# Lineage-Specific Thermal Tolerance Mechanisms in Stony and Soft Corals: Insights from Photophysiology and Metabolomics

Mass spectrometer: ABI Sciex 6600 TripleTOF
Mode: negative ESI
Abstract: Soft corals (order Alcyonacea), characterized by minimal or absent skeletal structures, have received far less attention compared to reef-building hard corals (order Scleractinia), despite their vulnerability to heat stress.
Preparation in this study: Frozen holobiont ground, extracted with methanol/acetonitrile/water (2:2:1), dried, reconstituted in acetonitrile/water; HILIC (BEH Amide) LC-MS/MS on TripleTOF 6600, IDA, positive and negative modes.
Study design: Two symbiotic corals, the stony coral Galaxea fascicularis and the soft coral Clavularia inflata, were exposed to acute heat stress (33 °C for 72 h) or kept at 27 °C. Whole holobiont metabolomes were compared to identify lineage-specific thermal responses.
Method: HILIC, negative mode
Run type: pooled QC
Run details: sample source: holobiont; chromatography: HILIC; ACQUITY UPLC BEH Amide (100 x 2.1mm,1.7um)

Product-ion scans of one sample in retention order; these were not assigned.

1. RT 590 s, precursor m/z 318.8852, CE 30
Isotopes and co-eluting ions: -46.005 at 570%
strong (>30%): 42.999 127.053 145.099 238.898 256.907 282.879 282.912 282.949 300.893
medium (5-30%): 154.948

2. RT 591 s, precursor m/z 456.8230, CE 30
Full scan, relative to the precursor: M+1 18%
strong (>30%): 402.831 420.836
medium (5-30%): 350.862 358.831 374.841 376.839 420.809 420.886 438.824 438.852

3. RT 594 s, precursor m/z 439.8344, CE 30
strong (>30%): 265.146 266.150
medium (5-30%): 421.861
weak (<5%): 339.872

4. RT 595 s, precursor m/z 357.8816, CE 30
strong (>30%): 61.988 258.921
medium (5-30%): 339.871
weak (<5%): 274.876

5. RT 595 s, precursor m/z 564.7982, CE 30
strong (>30%): 466.835 484.842 510.917 528.809 528.833
medium (5-30%): 265.141 506.828 546.768 546.818 546.844

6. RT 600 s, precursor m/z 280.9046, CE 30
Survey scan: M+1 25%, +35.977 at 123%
strong (>30%): 198.916 214.916
medium (5-30%): 59.015 61.988

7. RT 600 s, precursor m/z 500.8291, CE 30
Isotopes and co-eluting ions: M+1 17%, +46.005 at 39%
strong (>30%): 446.849 464.830 464.862 482.826
medium (5-30%): 376.886 446.896 464.908 482.801 482.846

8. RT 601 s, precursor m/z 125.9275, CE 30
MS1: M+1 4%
strong (>30%): 41.999
medium (5-30%): 61.991 125.929
weak (<5%): 63.992

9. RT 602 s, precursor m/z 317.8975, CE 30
strong (>30%): 177.899 214.910 232.926 259.919 299.885
medium (5-30%): 117.921 194.897 195.908 255.888 300.042

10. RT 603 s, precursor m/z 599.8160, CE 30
strong (>30%): 521.832 545.851 563.757 563.791 563.814 581.788
medium (5-30%): 43.000 537.758 545.795 581.740

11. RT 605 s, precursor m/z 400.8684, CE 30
strong (>30%): 59.014 320.884 364.844 364.900 382.909
medium (5-30%): 282.949 320.871 338.909 342.881 364.871

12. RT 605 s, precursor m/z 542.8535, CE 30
strong (>30%): 265.147 421.854 466.865 506.823 524.814
medium (5-30%): 442.871 462.802 506.788 506.849 524.870
